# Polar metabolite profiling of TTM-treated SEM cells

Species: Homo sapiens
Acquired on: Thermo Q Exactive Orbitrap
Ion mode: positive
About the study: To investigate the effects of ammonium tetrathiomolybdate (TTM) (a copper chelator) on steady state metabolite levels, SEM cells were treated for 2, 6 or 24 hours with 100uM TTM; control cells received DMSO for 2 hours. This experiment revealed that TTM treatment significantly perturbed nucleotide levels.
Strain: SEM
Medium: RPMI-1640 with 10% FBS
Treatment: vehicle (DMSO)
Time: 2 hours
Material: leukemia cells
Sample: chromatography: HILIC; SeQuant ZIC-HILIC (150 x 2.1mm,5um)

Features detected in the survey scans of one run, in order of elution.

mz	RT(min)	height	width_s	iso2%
132.066	5.59	2.2e5	53	-
215.067	5.59	2.0e5	40	-
413.023	5.59	1.6e5	28	-
194.092	5.59	1.6e5	30	-
372.130	5.59	1.5e5	20	-
228.099	5.59	1.4e5	33	-
124.063	5.59	1.2e5	7	-
218.066	5.59	1.2e5	36	-
197.056	5.59	1.2e5	15	-
150.077	5.60	4.6e5	24	-
185.084	5.60	2.1e5	33	-
91.107	5.60	1.7e5	14	-
247.167	5.60	1.5e5	84	-
278.249	5.60	1.5e5	45	-
134.107	5.60	1.2e5	15	-
172.061	5.62	7.6e5	54	-
232.155	5.62	6.3e5	35	-
186.089	5.62	2.6e5	25	-
343.132	5.62	1.8e5	18	-
347.146	5.62	1.5e5	28	-
479.947	5.62	1.3e5	13	-
336.311	5.62	1.1e5	10	-
477.952	5.64	6.5e5	32	-
255.098	5.64	4.1e5	64	-
567.065	5.64	3.1e5	17	-
118.093	5.64	1.6e5	16	-
272.186	5.64	1.1e5	10	-
374.109	5.66	1.4e5	39	-
99.056	5.68	5.4e5	43	-
144.175	5.68	1.7e5	51	-
181.098	5.68	1.4e5	17	-
205.119	5.68	1.2e5	25	-
368.426	5.68	1.1e5	20	-
449.339	5.68	1.1e5	29	-
131.082	5.70	3.5e5	50	-
482.907	5.70	2.2e5	23	-
135.102	5.70	2.2e5	41	-
120.061	5.70	2.1e5	18	-
846.907	5.70	1.9e5	25	-
247.075	5.70	1.6e5	12	-
